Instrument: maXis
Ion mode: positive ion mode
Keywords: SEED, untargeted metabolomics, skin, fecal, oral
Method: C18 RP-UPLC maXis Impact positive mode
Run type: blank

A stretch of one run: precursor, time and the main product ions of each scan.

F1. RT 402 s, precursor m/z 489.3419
489.339|100; 437.195|8; 419.174|14; 215.024|8; 197.012|11

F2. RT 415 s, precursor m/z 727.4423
727.435|100; 725.431|2; 724.936|4; 724.425|5; 407.203|2; 247.205|6; 221.136|2; 210.115|2; 177.113|6; 166.089|3; 144.075|2; 133.087|7; 124.081|2; 89.060|3

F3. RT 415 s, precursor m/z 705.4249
705.423|100; 702.955|3; 702.913|4; 702.408|6; 496.264|2; 409.048|3; 408.058|2; 407.051|5; 366.138|3; 365.136|13; 337.197|2; 337.111|2; 291.232|3; 248.208|2; 247.212|3; 177.113|4; 166.089|2; 165.093|3; 144.076|3; 133.086|6; 124.083|2; 121.066|2

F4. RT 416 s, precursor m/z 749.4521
749.449|100; 747.434|2; 746.939|3; 451.229|3; 291.227|3; 247.206|4; 177.113|5; 144.079|2; 133.086|10; 121.066|4

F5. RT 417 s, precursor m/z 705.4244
705.422|100; 703.420|3; 702.919|3; 702.427|4; 495.258|2; 451.237|1; 407.061|6; 366.143|2; 365.134|7; 363.185|2; 337.102|4; 291.234|3; 247.205|6; 232.138|1; 177.111|4; 166.091|2; 163.117|1; 155.097|2; 149.060|2; 144.076|3; 133.086|5; 121.065|1; 89.058|2

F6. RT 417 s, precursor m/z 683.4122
683.409|100; 681.395|3; 680.900|4; 680.393|5; 495.262|2; 408.201|1; 367.144|2; 366.141|10; 365.136|8; 338.104|4; 337.104|5; 292.232|2; 291.225|2; 247.206|4; 177.114|3; 166.088|1; 146.094|2; 133.087|6; 121.063|2; 102.067|2

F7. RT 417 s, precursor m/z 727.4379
727.436|100; 725.436|3; 724.928|3; 724.426|5; 451.231|2; 434.076|2; 407.212|3; 291.234|6; 247.207|6; 188.105|3; 166.090|5; 144.076|4; 133.088|6

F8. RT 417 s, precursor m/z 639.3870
639.382|100; 637.374|2; 636.880|6; 636.376|6; 596.835|2; 451.225|2; 407.060|1; 291.228|1; 247.204|3; 177.112|3; 147.082|2; 133.085|5; 121.061|2; 102.066|2; 89.059|2

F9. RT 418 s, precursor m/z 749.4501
749.448|100; 747.476|4; 746.962|4; 451.233|5; 337.106|4; 291.222|5; 166.091|4; 144.079|5; 133.087|8

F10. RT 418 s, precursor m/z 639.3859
639.383|100; 637.368|3; 636.872|6; 636.370|7; 407.207|2; 291.233|2; 247.206|2; 177.111|2; 166.091|2; 144.076|2; 133.088|2; 102.070|2; 89.062|2

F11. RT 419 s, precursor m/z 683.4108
683.410|100; 681.401|2; 680.896|4; 680.399|9; 495.262|2; 451.231|3; 367.141|4; 366.139|13; 365.136|12; 338.104|11; 337.107|12; 247.204|6; 177.114|6; 133.086|3

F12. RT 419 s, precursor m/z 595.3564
595.356|100; 593.679|4; 593.346|4; 592.847|4; 592.351|5; 451.233|2; 407.056|2; 291.232|2; 247.205|3; 177.111|2; 147.078|2; 144.079|3; 133.085|3; 89.059|2

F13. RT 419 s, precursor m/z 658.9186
365.141|56; 291.235|55; 247.207|100; 133.085|75

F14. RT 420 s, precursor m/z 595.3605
595.354|100; 593.348|6; 592.852|5; 592.347|11; 407.207|3; 407.057|3; 133.087|4; 121.065|3; 89.061|4

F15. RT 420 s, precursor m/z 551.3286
551.331|100; 549.642|5; 549.317|7; 548.831|9; 548.325|9; 338.107|6; 133.086|5

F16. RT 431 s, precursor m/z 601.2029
601.205|100; 481.168|3; 480.151|5; 479.171|10; 415.255|3; 408.063|4; 407.061|6; 382.102|4; 381.096|19; 365.137|7; 261.114|3; 233.078|18; 215.031|3; 158.036|3; 133.086|10; 105.032|4

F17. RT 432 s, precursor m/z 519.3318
519.334|49; 517.371|100; 516.821|3; 516.320|14; 348.113|3

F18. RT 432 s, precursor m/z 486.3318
419.181|100

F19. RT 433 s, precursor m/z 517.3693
517.371|100; 133.085|3

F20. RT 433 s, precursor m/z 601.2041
601.205|100; 480.174|3; 479.165|8; 408.063|3; 407.055|9; 389.050|4; 382.100|3; 381.095|17; 365.133|4; 337.101|3; 261.110|5; 233.079|18; 149.059|3; 133.086|4

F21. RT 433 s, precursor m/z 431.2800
431.278|13; 429.319|100; 428.770|9; 428.270|5; 407.057|10; 215.021|11; 179.001|5; 105.033|6

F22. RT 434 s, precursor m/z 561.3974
561.397|100; 407.063|3; 215.018|3

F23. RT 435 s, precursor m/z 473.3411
473.346|100; 473.269|3; 472.798|3; 472.296|5

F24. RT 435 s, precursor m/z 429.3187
429.319|100; 407.058|10; 311.288|3; 285.061|4; 215.021|4; 133.092|3; 105.034|4

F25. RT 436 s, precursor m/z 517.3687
517.375|100; 517.276|6; 516.325|13

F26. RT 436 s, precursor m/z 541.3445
541.345|100; 538.845|6; 133.089|6

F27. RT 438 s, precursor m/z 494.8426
133.088|100

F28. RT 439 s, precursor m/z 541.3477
541.345|100; 538.837|5; 538.339|11

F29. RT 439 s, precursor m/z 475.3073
475.308|60; 473.345|100; 472.798|6; 472.296|7

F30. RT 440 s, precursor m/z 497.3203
497.320|100; 495.318|7; 494.809|8; 494.311|10; 133.088|5

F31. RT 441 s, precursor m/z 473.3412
473.347|100; 89.061|5

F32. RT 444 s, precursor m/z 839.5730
839.568|100

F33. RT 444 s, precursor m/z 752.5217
752.521|100; 749.455|1

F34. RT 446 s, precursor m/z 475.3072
475.306|100; 473.347|31; 472.793|9; 472.300|11

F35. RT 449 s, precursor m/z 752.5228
752.521|100; 750.514|2; 749.474|2; 149.061|2

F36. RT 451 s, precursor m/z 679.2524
677.476|31; 677.308|5; 366.142|19; 365.135|100; 338.108|11; 337.105|49

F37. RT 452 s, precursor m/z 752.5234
752.519|100; 291.230|4

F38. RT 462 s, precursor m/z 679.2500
677.482|37; 677.295|6; 366.137|28; 365.137|100; 338.111|7; 337.106|51

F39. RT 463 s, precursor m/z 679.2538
677.483|30; 677.308|5; 366.141|27; 365.136|100; 339.112|3; 338.105|10; 337.104|36

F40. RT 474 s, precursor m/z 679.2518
677.481|78; 677.296|4; 367.136|5; 366.139|26; 365.136|100; 338.106|12; 337.107|56

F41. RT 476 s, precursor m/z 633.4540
633.455|100; 633.318|4

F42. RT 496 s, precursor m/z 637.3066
637.304|40; 584.250|2; 583.242|6; 582.247|29; 581.244|100; 581.167|4; 526.182|10; 525.182|34; 525.100|1; 469.119|5; 394.091|5; 393.086|29; 338.024|4; 337.100|2; 337.023|19; 295.106|3; 260.995|1; 239.046|4; 189.161|1; 147.115|5

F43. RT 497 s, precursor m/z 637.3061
637.306|46; 583.248|5; 582.247|33; 581.244|100; 527.192|3; 526.187|12; 525.181|38; 470.124|2; 469.121|7; 413.063|2; 411.093|2; 394.088|6; 393.087|37; 338.024|3; 337.024|36; 336.963|2; 295.111|4; 261.001|2; 239.044|7; 161.134|2; 148.120|2; 147.117|11

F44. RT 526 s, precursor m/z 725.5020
725.495|100; 467.311|6; 365.137|6; 337.106|8

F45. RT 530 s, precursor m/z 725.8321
725.831|100; 679.460|5; 439.291|5; 204.090|5; 157.101|5

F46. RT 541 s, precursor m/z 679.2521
367.144|4; 366.139|24; 365.137|100; 338.105|14; 337.105|53; 175.134|5; 117.092|4; 115.075|3

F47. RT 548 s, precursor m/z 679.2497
646.629|5; 645.629|22; 382.385|7; 381.386|21; 367.138|4; 366.139|19; 365.138|100; 364.355|4; 338.108|15; 337.104|48

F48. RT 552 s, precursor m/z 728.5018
728.497|100; 726.828|13; 726.502|35; 726.163|78; 725.829|94; 725.748|4; 725.495|97; 679.472|3; 117.091|4

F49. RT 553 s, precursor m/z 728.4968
728.498|87; 726.839|15; 726.500|38; 726.165|63; 726.044|3; 725.830|100; 725.497|90; 725.409|3; 679.464|3; 389.249|5; 337.105|7

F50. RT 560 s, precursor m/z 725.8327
725.831|100; 723.601|3; 525.350|4; 495.322|4; 467.309|3; 438.289|5; 409.270|4; 380.247|4; 175.134|4; 117.091|4; 115.076|4

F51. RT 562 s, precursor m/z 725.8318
725.831|100; 680.466|3; 621.429|3; 554.373|4; 467.307|4; 447.302|4; 409.268|4; 337.107|4; 233.172|3; 175.136|5; 157.124|6; 99.085|3
